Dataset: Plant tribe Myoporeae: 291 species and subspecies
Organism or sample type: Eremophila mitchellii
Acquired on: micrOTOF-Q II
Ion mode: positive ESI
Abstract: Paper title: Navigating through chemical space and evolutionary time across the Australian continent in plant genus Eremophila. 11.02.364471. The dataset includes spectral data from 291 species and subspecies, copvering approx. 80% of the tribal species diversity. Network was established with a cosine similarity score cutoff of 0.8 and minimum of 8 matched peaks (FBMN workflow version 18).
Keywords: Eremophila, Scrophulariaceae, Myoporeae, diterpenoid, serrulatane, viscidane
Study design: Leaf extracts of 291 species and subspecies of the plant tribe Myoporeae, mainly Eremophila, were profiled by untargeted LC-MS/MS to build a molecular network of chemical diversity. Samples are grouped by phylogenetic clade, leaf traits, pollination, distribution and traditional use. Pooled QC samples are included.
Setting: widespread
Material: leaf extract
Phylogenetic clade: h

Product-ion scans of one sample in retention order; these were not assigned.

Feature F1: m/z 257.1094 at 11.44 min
BEGIN PEAKS
240.1098	15
239.1070	100
215.0704	45
211.1125	18
196.0872	10
193.1017	21
183.1167	18
172.0824	10
171.0809	70
168.0931	12
END PEAKS

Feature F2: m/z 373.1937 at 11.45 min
BEGIN PEAKS
295.1693	6
258.1183	7
257.1188	29
240.1117	16
239.1066	100
215.0703	9
213.1279	13
211.1104	4
171.0814	35
109.1024	4
END PEAKS

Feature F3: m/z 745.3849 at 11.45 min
BEGIN PEAKS
374.2088	10
373.2012	44
355.1902	21
318.1379	8
317.1384	38
313.1791	19
295.1706	7
258.1192	17
257.1177	100
239.1066	14
END PEAKS

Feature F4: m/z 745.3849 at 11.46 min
BEGIN PEAKS
374.2086	9
373.2025	44
355.1881	19
318.1393	7
317.1381	40
313.1776	20
258.1219	17
257.1185	100
239.1079	12
205.0847	5
END PEAKS

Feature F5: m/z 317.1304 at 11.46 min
BEGIN PEAKS
299.1634	10
240.1074	18
239.1082	100
215.0700	27
213.1254	13
211.1150	11
195.1176	10
193.1014	10
172.0838	10
171.0799	57
END PEAKS

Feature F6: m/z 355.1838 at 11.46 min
BEGIN PEAKS
295.1776	10
277.1588	13
268.1754	7
267.1735	12
253.1232	12
237.1267	10
226.1278	13
225.1295	100
212.1171	9
83.0489	21
END PEAKS

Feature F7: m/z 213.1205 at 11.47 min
BEGIN PEAKS
172.0810	16
171.0813	100
169.0627	7
165.0717	7
159.0819	5
158.0696	8
145.0648	6
141.0647	18
67.0610	6
END PEAKS

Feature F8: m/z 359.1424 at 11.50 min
BEGIN PEAKS
359.1444	24
342.1424	18
341.1443	100
323.1301	24
281.1933	33
271.0957	34
255.0709	32
231.0659	23
225.1304	39
213.1349	17
END PEAKS

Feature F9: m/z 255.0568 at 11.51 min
BEGIN PEAKS
239.1067	100
215.0720	56
211.1156	26
197.0596	12
196.0883	10
193.1018	25
183.1161	17
171.0813	69
168.0954	10
155.0862	7
END PEAKS

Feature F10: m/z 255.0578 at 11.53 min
BEGIN PEAKS
239.1075	100
215.0727	35
211.1115	20
197.0602	7
196.0833	9
193.1006	14
183.1131	15
171.0806	54
168.0924	8
153.0173	20
END PEAKS

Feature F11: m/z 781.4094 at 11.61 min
BEGIN PEAKS
625.3486	8
373.1986	36
331.1939	10
317.1411	15
314.1829	9
313.1789	59
258.1263	15
257.1156	100
239.1075	9
109.1003	12
END PEAKS

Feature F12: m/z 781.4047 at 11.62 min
BEGIN PEAKS
374.2036	12
373.2032	45
355.1910	11
331.1890	9
317.1370	10
314.1829	16
313.1806	69
258.1217	21
257.1183	100
109.1014	11
END PEAKS

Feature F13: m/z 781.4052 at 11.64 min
BEGIN PEAKS
374.2070	9
373.2014	41
355.1938	17
317.1396	11
314.1845	13
313.1804	69
258.1220	19
257.1173	100
239.1038	8
109.1006	13
END PEAKS

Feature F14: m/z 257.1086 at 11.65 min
BEGIN PEAKS
255.0642	51
240.1076	14
239.1080	100
215.0710	46
211.1114	24
193.1013	20
183.1167	19
172.0857	12
171.0803	70
168.0931	13
END PEAKS

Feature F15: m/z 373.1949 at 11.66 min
BEGIN PEAKS
257.1168	96
243.1012	32
239.1111	100
231.0999	64
217.0851	82
191.0687	65
171.0787	57
145.0631	32
109.1030	75
95.0859	52
END PEAKS

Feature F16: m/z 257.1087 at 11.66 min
BEGIN PEAKS
255.0666	40
240.1095	17
239.1063	100
215.0702	49
211.1123	17
195.1152	8
193.1010	21
183.1159	19
171.0802	76
168.0944	8
END PEAKS

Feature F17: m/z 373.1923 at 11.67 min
BEGIN PEAKS
295.1670	26
257.1187	50
239.1063	100
217.0875	60
191.0693	54
171.0788	43
159.0802	27
109.1010	88
95.0855	62
69.0691	26
END PEAKS

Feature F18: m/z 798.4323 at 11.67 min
BEGIN PEAKS
408.2370	29
374.2052	12
373.1980	52
359.2196	8
317.1440	9
314.1812	15
313.1803	69
258.1204	21
257.1181	100
109.0996	11
END PEAKS

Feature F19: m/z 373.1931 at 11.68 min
BEGIN PEAKS
313.1793	31
257.1174	93
239.1085	100
231.1037	45
217.0835	57
191.0722	59
171.0828	58
159.0806	30
109.1025	70
95.0875	59
END PEAKS

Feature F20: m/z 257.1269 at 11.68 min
BEGIN PEAKS
255.0635	35
240.1095	17
239.1063	100
215.0699	60
211.1131	27
197.0584	15
193.1045	25
183.1196	21
172.0853	16
171.0800	89
END PEAKS

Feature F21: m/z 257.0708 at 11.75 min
BEGIN PEAKS
255.0651	25
239.1059	28
215.0652	10
211.1141	11
183.1129	9
171.0811	28
153.0178	100
132.0500	7
131.0479	59
103.0524	25
END PEAKS

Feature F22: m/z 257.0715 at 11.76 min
BEGIN PEAKS
255.0687	16
239.1062	25
215.0705	15
211.1114	5
183.1138	5
171.0793	19
154.0237	6
153.0196	100
131.0509	34
103.0542	21
END PEAKS

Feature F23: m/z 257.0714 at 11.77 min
BEGIN PEAKS
255.0651	8
239.1069	9
215.0723	8
171.0816	10
154.0223	7
153.0187	100
151.0385	6
132.0511	6
131.0500	41
103.0541	13
END PEAKS

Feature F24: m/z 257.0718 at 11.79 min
BEGIN PEAKS
255.0661	7
239.1094	5
215.0690	5
171.0825	4
154.0224	6
153.0193	100
132.0517	5
131.0488	47
107.0454	5
103.0539	15
END PEAKS

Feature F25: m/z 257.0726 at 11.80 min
BEGIN PEAKS
255.0639	5
239.1092	4
215.0701	5
171.0791	9
154.0229	10
153.0180	100
132.0547	5
131.0503	48
103.0540	17
91.0533	6
END PEAKS

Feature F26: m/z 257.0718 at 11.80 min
BEGIN PEAKS
255.0632	8
239.1055	11
215.0718	6
171.0789	7
154.0234	9
153.0186	100
132.0526	6
131.0495	48
107.0470	5
103.0536	16
END PEAKS

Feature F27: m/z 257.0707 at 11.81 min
BEGIN PEAKS
255.0701	7
239.1091	5
215.0724	5
154.0237	6
153.0182	100
132.0482	6
131.0498	48
107.0505	4
103.0530	15
67.0177	3
END PEAKS

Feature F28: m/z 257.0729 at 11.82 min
BEGIN PEAKS
255.0667	7
239.1033	5
215.0721	6
173.0605	3
171.0784	5
154.0222	7
153.0180	100
132.0534	7
131.0493	43
103.0535	18
END PEAKS

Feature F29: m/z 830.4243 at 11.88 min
BEGIN PEAKS
425.2294	27
424.2356	100
373.1934	10
329.1728	31
313.1725	15
311.1658	25
271.1298	54
257.1120	14
191.0703	26
97.0647	51
END PEAKS

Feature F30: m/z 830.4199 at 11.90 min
BEGIN PEAKS
425.2320	33
424.2306	100
329.1731	31
313.1811	12
311.1644	16
271.1332	46
259.1306	10
245.1205	10
191.0732	18
97.0644	42
END PEAKS

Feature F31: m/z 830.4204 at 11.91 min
BEGIN PEAKS
425.2324	29
424.2342	100
330.1769	9
329.1794	28
313.1812	9
311.1649	17
271.1324	42
257.1177	11
191.0700	27
97.0658	28
END PEAKS

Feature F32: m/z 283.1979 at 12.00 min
BEGIN PEAKS
271.0491	6
270.0536	100
213.1572	7
201.1294	14
199.1145	5
173.0932	10
171.0667	6
168.0032	8
161.0975	6
81.0697	5
END PEAKS

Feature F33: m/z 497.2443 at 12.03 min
BEGIN PEAKS
373.1318	14
298.1884	21
297.1843	100
255.1381	4
241.1155	6
81.0320	4
END PEAKS

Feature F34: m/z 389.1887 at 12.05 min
BEGIN PEAKS
271.1369	60
253.1268	27
229.0897	22
227.1410	41
215.0691	70
203.0688	26
199.1076	19
191.0707	40
171.0827	43
97.0635	100
END PEAKS

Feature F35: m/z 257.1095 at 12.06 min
BEGIN PEAKS
240.1092	14
239.1080	100
215.0688	48
211.1131	20
197.0586	10
196.0891	14
193.1000	21
183.1137	16
171.0797	51
168.0900	12
END PEAKS

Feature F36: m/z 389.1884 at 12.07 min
BEGIN PEAKS
271.1337	72
253.1256	43
229.0877	51
227.1428	26
215.0713	56
203.0719	22
191.0715	68
185.0953	32
171.0818	51
97.0664	100
END PEAKS

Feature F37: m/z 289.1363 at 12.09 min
BEGIN PEAKS
271.1333	60
227.1411	25
215.0714	100
201.0526	23
199.1108	29
191.0690	22
189.0559	48
185.0975	55
171.0804	71
159.0801	32
END PEAKS

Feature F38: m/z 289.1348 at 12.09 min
BEGIN PEAKS
271.1302	55
253.1222	26
229.0889	21
215.0685	100
199.1107	36
189.0522	31
185.0947	52
171.0802	45
159.0810	32
147.0835	30
END PEAKS

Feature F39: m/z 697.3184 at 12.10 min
BEGIN PEAKS
331.1559	3
290.1467	3
289.1410	17
273.1449	2
272.1370	16
271.1330	100
227.1423	3
217.0889	3
215.0660	2
85.0638	3
END PEAKS

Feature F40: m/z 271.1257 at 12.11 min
BEGIN PEAKS
271.1259	32
215.0696	100
191.0667	24
189.0545	41
185.0969	37
171.0829	60
159.0811	31
158.0718	37
145.0639	25
131.0883	24
END PEAKS

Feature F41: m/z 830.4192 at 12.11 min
BEGIN PEAKS
425.2368	27
424.2352	93
389.1940	35
313.1839	17
311.1617	23
272.1357	18
271.1349	91
258.1209	18
257.1178	100
97.0648	77
END PEAKS

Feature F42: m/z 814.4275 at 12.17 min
BEGIN PEAKS
424.2294	37
391.2072	17
373.1984	22
332.1882	26
331.1897	100
314.1831	16
313.1779	71
303.1949	47
271.1300	16
257.1173	28
END PEAKS

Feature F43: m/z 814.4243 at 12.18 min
BEGIN PEAKS
424.2360	28
392.2188	11
391.2133	19
373.1993	15
332.1939	28
331.1939	100
313.1773	68
303.1906	33
271.1351	12
97.0645	16
END PEAKS

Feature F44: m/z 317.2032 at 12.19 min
BEGIN PEAKS
300.2017	25
299.2017	100
255.2105	13
213.1651	10
199.1463	19
185.1341	9
173.0975	32
159.0796	14
157.0996	13
145.1031	10
END PEAKS

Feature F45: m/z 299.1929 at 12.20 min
BEGIN PEAKS
287.0507	8
286.0478	100
285.0383	7
199.1488	9
173.0973	17
157.1007	8
145.1011	18
143.0859	14
129.0701	7
117.0690	6
END PEAKS

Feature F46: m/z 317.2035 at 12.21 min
BEGIN PEAKS
300.2061	24
299.1997	100
255.2114	10
199.1484	19
185.1326	10
173.0984	20
159.0809	12
157.1001	11
145.0995	15
143.0860	9
END PEAKS

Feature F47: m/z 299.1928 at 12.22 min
BEGIN PEAKS
286.0469	100
199.1518	14
185.1308	14
173.0968	32
159.0841	13
157.1007	13
145.1006	34
144.0907	11
143.0861	23
131.0833	15
END PEAKS

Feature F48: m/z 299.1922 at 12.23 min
BEGIN PEAKS
286.0462	100
199.1481	40
173.0969	54
172.0873	20
159.0796	36
157.0994	33
155.0853	20
145.1016	60
145.0655	26
143.0852	40
END PEAKS

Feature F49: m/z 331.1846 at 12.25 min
BEGIN PEAKS
275.1290	39
258.1197	23
257.1176	100
239.1071	33
215.0726	17
213.1276	58
211.1103	10
191.0701	11
171.0790	23
159.0809	10
END PEAKS

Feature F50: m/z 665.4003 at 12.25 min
BEGIN PEAKS
333.2062	55
317.2165	20
316.1993	23
315.1959	100
299.2021	45
233.1164	42
221.0840	18
205.0839	31
203.0689	34
191.0707	73
END PEAKS

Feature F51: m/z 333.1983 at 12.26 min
BEGIN PEAKS
275.1301	43
258.1194	43
257.1181	100
239.1056	37
213.1255	68
203.0716	29
191.0694	66
171.0822	31
159.0825	41
147.0807	36
END PEAKS

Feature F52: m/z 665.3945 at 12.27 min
BEGIN PEAKS
333.2069	40
317.2131	16
316.2051	21
315.1952	100
299.2014	32
233.1179	53
219.1029	22
205.0866	40
203.0687	27
191.0714	72
END PEAKS

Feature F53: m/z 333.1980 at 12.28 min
BEGIN PEAKS
275.1270	34
258.1213	55
257.1171	94
239.1067	40
231.1004	43
213.1279	71
203.0744	32
191.0706	100
159.0803	52
147.0815	55
END PEAKS

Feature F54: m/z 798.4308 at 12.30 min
BEGIN PEAKS
408.2358	13
392.2182	16
391.2167	23
373.2061	16
332.1934	26
331.1924	100
314.1784	19
313.1816	54
304.1985	14
303.1966	56
END PEAKS

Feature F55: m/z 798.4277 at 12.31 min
BEGIN PEAKS
392.2181	10
391.2121	25
374.2025	9
373.1988	24
332.1977	27
331.1891	100
314.1815	17
313.1832	76
304.2008	9
303.1951	42
END PEAKS

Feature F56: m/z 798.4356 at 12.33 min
BEGIN PEAKS
408.2508	12
391.2753	9
391.2108	23
373.1967	19
332.1987	17
331.1916	100
314.1839	10
313.1800	62
303.1989	54
205.0888	9
END PEAKS

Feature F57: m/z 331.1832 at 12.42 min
BEGIN PEAKS
259.1342	33
257.1173	56
239.1067	31
231.1026	100
217.1208	24
205.0918	27
201.0931	25
107.0863	50
95.0875	28
79.0536	31
END PEAKS

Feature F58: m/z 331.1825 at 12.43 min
BEGIN PEAKS
313.1760	22
259.1341	24
257.1175	33
239.1016	21
231.1021	100
207.1099	22
107.0874	37
95.0842	22
81.0689	25
79.0543	28
END PEAKS

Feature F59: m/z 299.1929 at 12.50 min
BEGIN PEAKS
227.1374	16
174.0990	17
173.0953	85
161.0934	16
159.0787	27
145.1008	100
145.0645	17
143.0862	20
117.0685	23
69.0681	23
END PEAKS

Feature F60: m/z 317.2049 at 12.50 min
BEGIN PEAKS
317.2093	30
300.2075	12
299.2004	83
199.1466	12
187.1119	16
174.0985	12
173.0966	100
159.0784	17
157.1020	9
145.1000	35
END PEAKS

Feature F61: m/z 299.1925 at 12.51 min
BEGIN PEAKS
283.2052	12
199.1501	13
174.0961	12
173.0955	78
159.0810	18
145.1010	100
143.0836	20
131.0838	24
129.0693	11
117.0707	16
END PEAKS

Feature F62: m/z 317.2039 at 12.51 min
BEGIN PEAKS
300.2043	15
299.2005	65
255.2122	7
199.1465	14
187.1124	16
174.0980	14
173.0964	100
159.1090	7
159.0802	22
145.1005	36
END PEAKS

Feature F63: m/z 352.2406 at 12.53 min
BEGIN PEAKS
318.2165	11
317.2111	44
300.2035	29
299.2026	100
255.2112	10
199.1495	10
187.1164	8
185.1387	7
173.0974	27
145.1015	11
END PEAKS

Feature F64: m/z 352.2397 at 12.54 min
BEGIN PEAKS
318.2108	10
317.2127	34
300.2046	20
299.2000	100
255.2156	6
199.1507	7
187.1072	4
174.1029	5
173.0967	23
145.1028	6
END PEAKS

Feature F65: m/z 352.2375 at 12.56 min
BEGIN PEAKS
318.2114	14
317.2116	43
300.2014	28
299.2006	100
255.2136	5
199.1498	9
187.1156	4
174.0972	4
173.0984	24
145.1027	5
END PEAKS

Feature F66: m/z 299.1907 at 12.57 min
BEGIN PEAKS
199.1501	11
187.1118	13
173.0961	84
159.0846	15
157.1043	11
145.1017	100
145.0695	14
143.0840	17
131.0846	28
117.0681	35
END PEAKS

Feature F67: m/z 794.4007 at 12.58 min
BEGIN PEAKS
407.2360	6
406.2217	22
390.1937	13
389.1961	34
371.2360	4
331.1859	3
330.1795	15
329.1729	100
312.1671	3
311.1666	31
END PEAKS

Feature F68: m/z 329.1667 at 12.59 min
BEGIN PEAKS
311.1638	50
257.1158	39
215.0695	41
203.0684	45
201.0540	47
189.0547	48
171.0783	36
159.0812	48
145.0654	100
123.1169	34
END PEAKS

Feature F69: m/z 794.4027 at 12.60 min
BEGIN PEAKS
407.2204	10
406.2203	24
391.2004	5
390.2031	11
389.2014	37
371.1999	8
330.1790	20
329.1755	100
312.1636	6
311.1614	26
END PEAKS

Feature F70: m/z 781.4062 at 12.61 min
BEGIN PEAKS
331.1927	53
329.1771	19
314.1842	16
313.1815	100
311.1635	17
285.1459	10
215.0757	12
203.0697	10
189.0557	28
123.1166	18
END PEAKS

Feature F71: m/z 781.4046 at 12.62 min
BEGIN PEAKS
332.1893	20
331.1910	68
329.1761	19
314.1829	28
313.1803	100
285.1482	12
257.1194	11
203.0646	16
189.0549	34
123.1159	17
END PEAKS

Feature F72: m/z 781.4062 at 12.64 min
BEGIN PEAKS
332.1953	13
331.1940	44
314.1794	16
313.1820	100
285.1432	12
257.1204	14
203.0714	11
189.0551	22
145.0616	11
123.1146	15
END PEAKS

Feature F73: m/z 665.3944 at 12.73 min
BEGIN PEAKS
316.2001	22
315.1960	100
260.1362	12
259.1333	79
245.1143	7
219.1024	21
206.0882	8
205.0850	54
203.0688	15
191.0696	38
END PEAKS

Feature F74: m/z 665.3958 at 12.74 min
BEGIN PEAKS
316.1999	25
315.1964	100
260.1369	17
259.1320	75
245.1176	8
219.1005	26
215.1403	10
205.0856	53
203.0703	15
191.0708	33
END PEAKS

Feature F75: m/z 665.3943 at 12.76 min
BEGIN PEAKS
316.1946	22
315.1967	100
260.1357	12
259.1317	64
245.1171	9
219.1013	21
206.0883	7
205.0855	60
203.0704	8
191.0712	30
END PEAKS

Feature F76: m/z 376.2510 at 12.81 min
BEGIN PEAKS
359.2366	13
358.3538	17
358.2486	32
303.1860	31
302.1857	100
293.1853	51
292.2068	30
275.1803	22
209.1281	52
END PEAKS

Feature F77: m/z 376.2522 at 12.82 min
BEGIN PEAKS
358.2568	22
303.1904	46
302.1860	100
294.2038	12
293.1884	81
292.2039	94
275.1768	24
209.1285	51
192.0971	14
126.0536	10
END PEAKS

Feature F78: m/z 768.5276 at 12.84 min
BEGIN PEAKS
519.7524	4
395.2870	5
394.2827	30
393.2876	62
378.2642	3
377.3547	3
377.2638	29
376.7469	3
376.2598	100
348.2923	4
END PEAKS

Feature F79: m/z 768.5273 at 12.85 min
BEGIN PEAKS
538.0881	2
395.2870	3
394.2819	21
393.4348	3
393.2848	87
378.2656	3
377.2670	22
376.4002	4
376.2577	100
369.2898	2
END PEAKS

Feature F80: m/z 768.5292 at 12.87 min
BEGIN PEAKS
395.2989	4
394.2853	25
393.2869	75
378.2656	4
377.2621	25
376.2584	100
368.7101	2
302.2430	2
END PEAKS

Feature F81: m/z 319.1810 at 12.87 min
BEGIN PEAKS
302.1828	24
301.1799	100
231.0965	8
230.1212	8
229.1229	14
215.1498	8
205.0932	8
190.0796	8
161.0975	10
159.0759	13
END PEAKS

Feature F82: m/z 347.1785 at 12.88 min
BEGIN PEAKS
315.1604	34
271.1310	23
257.1216	14
244.1109	19
232.1136	31
231.1030	100
205.0881	23
203.1078	15
159.0827	14
107.0851	16
END PEAKS

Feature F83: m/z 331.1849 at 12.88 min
BEGIN PEAKS
313.1830	14
272.1356	18
271.1331	100
257.1140	20
255.1391	11
241.1223	26
239.1043	8
231.1018	13
213.1462	8
159.0820	9
END PEAKS

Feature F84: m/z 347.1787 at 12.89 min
BEGIN PEAKS
315.1613	46
297.1513	15
271.1343	14
257.1203	28
245.1169	15
244.1088	31
232.1093	27
231.1021	100
207.1030	12
205.0855	21
END PEAKS

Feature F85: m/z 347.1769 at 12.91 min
BEGIN PEAKS
316.1620	15
315.1593	55
271.1361	17
257.1158	49
244.1111	36
232.1072	28
231.1006	100
207.1013	14
205.0848	26
107.0856	15
END PEAKS

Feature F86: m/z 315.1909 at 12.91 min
BEGIN PEAKS
259.1335	86
241.1220	68
229.1223	62
219.1026	59
215.1428	67
205.0864	100
203.0728	50
191.0700	89
161.0964	70
159.0803	76
END PEAKS

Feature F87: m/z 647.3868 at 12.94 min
BEGIN PEAKS
629.3868	17
611.3683	19
593.3647	33
316.2035	20
315.1959	100
297.1891	18
259.1357	85
205.0904	35
203.0701	18
191.0702	32
END PEAKS

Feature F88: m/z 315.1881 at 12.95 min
BEGIN PEAKS
259.1327	82
241.1236	62
229.1220	52
215.1444	53
205.0851	100
203.0699	51
191.0710	75
161.0965	67
159.0812	67
147.0812	54
END PEAKS

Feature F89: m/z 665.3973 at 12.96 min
BEGIN PEAKS
317.2118	12
316.1968	28
315.1965	100
297.1817	11
260.1397	14
259.1329	72
219.1001	31
205.0857	64
203.0697	15
191.0719	39
END PEAKS

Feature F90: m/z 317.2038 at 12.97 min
BEGIN PEAKS
299.2018	29
259.1316	30
241.1224	46
229.1221	100
205.0863	52
203.0704	32
191.0708	43
161.0956	32
159.0812	30
147.0775	32
END PEAKS

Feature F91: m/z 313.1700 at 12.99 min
BEGIN PEAKS
259.1326	87
241.1234	55
219.1036	49
215.1436	47
205.0861	100
203.0714	69
191.0738	81
187.0754	52
161.0959	65
159.0795	98
END PEAKS

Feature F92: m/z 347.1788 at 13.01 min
BEGIN PEAKS
260.1406	36
246.1229	15
245.1163	100
244.1058	19
232.1102	49
231.0996	70
207.0995	18
205.0886	17
107.0854	16
95.0848	31
END PEAKS

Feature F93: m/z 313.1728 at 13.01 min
BEGIN PEAKS
259.1319	59
241.1219	52
229.0864	38
205.0833	100
203.0681	34
191.0712	67
187.0730	34
161.0968	54
159.0809	68
69.0708	43
END PEAKS

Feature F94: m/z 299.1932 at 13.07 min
BEGIN PEAKS
282.1900	26
281.1919	100
240.1419	10
239.1436	49
238.1336	19
225.1285	27
211.1099	15
197.0949	12
183.1173	9
183.0764	11
END PEAKS

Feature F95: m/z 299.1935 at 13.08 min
BEGIN PEAKS
282.1946	29
281.1908	100
252.1590	9
240.1513	10
239.1427	42
238.1362	24
225.1296	48
211.1075	12
197.1017	7
143.0838	8
END PEAKS

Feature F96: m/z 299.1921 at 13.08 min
BEGIN PEAKS
282.1950	20
281.1920	100
266.1672	10
239.1414	50
238.1366	19
225.1314	43
213.1278	9
211.1125	11
210.1067	8
197.1016	13
END PEAKS

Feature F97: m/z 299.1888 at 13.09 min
BEGIN PEAKS
282.2021	24
281.1878	100
256.1467	17
240.1456	10
239.1437	56
238.1324	28
226.1322	11
225.1272	41
211.1153	18
197.1000	9
END PEAKS

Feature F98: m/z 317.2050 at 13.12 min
BEGIN PEAKS
219.1043	31
206.0908	21
205.0864	100
191.0694	43
187.0733	51
177.0520	23
161.0986	73
147.0798	37
133.0634	25
91.0520	19
END PEAKS

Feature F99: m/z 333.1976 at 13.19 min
BEGIN PEAKS
315.1976	7
314.1738	5
243.1789	5
243.1385	12
242.1214	5
230.1257	10
229.1217	100
227.1156	9
211.1079	6
95.0837	7
END PEAKS

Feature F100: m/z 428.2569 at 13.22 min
BEGIN PEAKS
375.2175	47
315.1938	42
297.1747	82
237.1515	30
231.1334	30
219.1341	52
201.1280	100
191.1442	63
113.0971	61
95.0507	97
END PEAKS

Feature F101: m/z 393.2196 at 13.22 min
BEGIN PEAKS
377.2644	29
376.2607	100
297.1728	46
255.1597	21
219.1368	48
201.1285	62
191.1425	60
175.1467	23
133.1015	34
95.0495	54
END PEAKS

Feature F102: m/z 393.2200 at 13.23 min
BEGIN PEAKS
377.2639	28
376.2585	100
297.1728	45
219.1383	57
201.1266	52
191.1428	62
175.1488	36
133.1031	26
119.0849	23
95.0506	38
END PEAKS

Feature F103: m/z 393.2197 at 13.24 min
BEGIN PEAKS
377.2603	23
376.2592	100
297.1700	65
219.1377	68
201.1308	67
191.1432	79
175.1469	34
133.1009	38
119.0850	31
95.0490	66
END PEAKS

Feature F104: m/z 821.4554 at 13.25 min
BEGIN PEAKS
393.2288	61
376.2184	20
375.2171	100
357.2052	13
333.2067	24
315.1929	25
309.1736	24
297.1754	50
201.1286	13
113.0960	27
END PEAKS

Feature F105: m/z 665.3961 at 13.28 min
BEGIN PEAKS
333.2052	34
316.1983	26
315.1951	100
259.1339	30
245.1172	13
205.0831	13
203.0706	63
191.0714	34
189.0550	56
177.0562	14
END PEAKS

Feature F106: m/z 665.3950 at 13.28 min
BEGIN PEAKS
333.2061	29
316.1993	23
315.1958	100
259.1342	23
245.1173	14
205.0846	13
203.0697	57
191.0702	31
189.0560	59
177.0550	12
END PEAKS

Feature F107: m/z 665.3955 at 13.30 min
BEGIN PEAKS
333.2053	32
316.1990	23
315.1955	100
259.1322	27
245.1176	15
205.0868	11
203.0704	59
191.0709	34
189.0551	53
177.0549	11
END PEAKS

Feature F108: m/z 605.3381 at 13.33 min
BEGIN PEAKS
315.1960	17
297.1816	9
273.1484	16
245.1157	8
231.1032	10
217.0904	11
205.0858	20
192.0742	9
191.0698	100
177.0531	8
END PEAKS

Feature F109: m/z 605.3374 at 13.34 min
BEGIN PEAKS
315.1974	25
273.1446	23
245.1212	12
231.1008	9
217.0835	11
205.0849	22
203.0712	10
192.0743	13
191.0703	100
111.1154	12
END PEAKS

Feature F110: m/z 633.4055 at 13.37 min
BEGIN PEAKS
616.4752	18
616.4102	42
615.4046	85
597.3956	21
559.3392	18
473.2676	13
284.2101	26
283.2047	100
227.1422	26
159.0843	17
END PEAKS

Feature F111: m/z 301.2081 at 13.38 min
BEGIN PEAKS
283.2072	79
227.1431	100
215.1411	61
213.1271	66
201.1274	34
199.1123	40
185.0968	60
175.1122	64
173.0968	42
159.0794	43
END PEAKS

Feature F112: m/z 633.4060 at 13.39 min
BEGIN PEAKS
617.3998	10
616.4044	36
615.4043	85
597.3987	20
559.3418	17
473.2721	11
284.2055	23
283.2074	100
227.1418	17
159.0799	19
END PEAKS

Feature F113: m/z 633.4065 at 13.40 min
BEGIN PEAKS
616.4026	47
615.4016	100
597.3949	28
560.3349	13
559.3383	14
473.2694	15
284.2068	23
283.2061	78
227.1424	21
159.0828	23
END PEAKS

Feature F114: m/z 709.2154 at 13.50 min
BEGIN PEAKS
338.0934	8
337.1116	23
234.0847	19
233.0800	100
215.0716	6
203.0706	66
187.0772	7
185.0603	12
173.0609	48
135.0437	33
END PEAKS

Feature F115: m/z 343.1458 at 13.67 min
BEGIN PEAKS
325.1418	18
279.1335	12
257.0801	33
246.0769	16
245.0785	100
244.0752	27
243.0689	28
231.0691	18
227.0637	17
95.0845	17
END PEAKS

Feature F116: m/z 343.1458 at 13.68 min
BEGIN PEAKS
325.1403	24
279.1377	14
257.0799	28
245.0795	100
244.0697	43
243.0696	27
231.0618	32
217.0893	12
213.0923	12
95.0849	17
END PEAKS

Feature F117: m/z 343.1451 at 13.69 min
BEGIN PEAKS
325.1503	16
307.1346	12
279.1329	22
257.0796	28
246.0833	15
245.0816	100
244.0731	45
243.0612	24
231.0638	22
95.0862	15
END PEAKS

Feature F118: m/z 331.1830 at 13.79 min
BEGIN PEAKS
313.1806	30
295.1677	31
270.1894	30
269.1912	100
213.1288	77
199.1094	30
185.0969	37
171.0808	29
159.0801	33
109.0997	44
END PEAKS
